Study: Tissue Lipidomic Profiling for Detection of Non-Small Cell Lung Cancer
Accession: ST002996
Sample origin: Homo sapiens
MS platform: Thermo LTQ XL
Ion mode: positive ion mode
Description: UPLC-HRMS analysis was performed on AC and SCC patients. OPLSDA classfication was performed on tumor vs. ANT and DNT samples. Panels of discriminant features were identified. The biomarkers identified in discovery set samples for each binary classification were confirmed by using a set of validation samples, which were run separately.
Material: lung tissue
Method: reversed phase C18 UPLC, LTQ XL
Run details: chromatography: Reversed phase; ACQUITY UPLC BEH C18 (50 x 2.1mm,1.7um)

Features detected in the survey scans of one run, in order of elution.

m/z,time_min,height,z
831.664,15.01,2.7e4,-
907.723,15.01,2.6e4,-
1339.881,15.02,1.9e5,1
823.664,15.04,5.4e4,1
871.645,15.04,5.3e4,-
100.525,15.04,4.5e4,-
579.533,15.04,3.3e4,-
616.600,15.04,3.2e4,1
619.527,15.04,2.6e4,-
1211.110,15.05,7.9e4,1
200.424,15.05,4.1e4,-
1216.067,15.05,2.7e4,1
802.825,15.05,2.4e4,-
897.714,15.05,2.2e4,-
1237.125,15.07,1.8e5,1
801.637,15.07,9.2e4,1
801.742,15.07,7.2e4,1
801.760,15.07,5.7e4,1
828.722,15.07,4.6e4,-
624.592,15.07,4.5e4,1
763.604,15.07,3.8e4,-
801.890,15.07,2.2e4,-
682.597,15.08,1.9e5,1
1242.078,15.08,5.0e4,1
801.778,15.08,4.2e4,1
605.544,15.08,3.8e4,1
918.693,15.08,3.1e4,1
1263.141,15.09,1.8e5,1
656.581,15.09,1.1e5,1
668.619,15.09,8.4e4,1
197.199,15.09,5.5e4,-
1268.094,15.09,5.3e4,1
802.655,15.09,4.9e4,-
805.695,15.09,3.5e4,-
1469.173,15.09,3.1e4,1
664.623,15.09,3.0e4,1
952.758,15.09,2.7e4,-
746.606,15.09,2.5e4,-
836.717,15.09,2.3e4,-
902.743,15.11,1.2e5,1
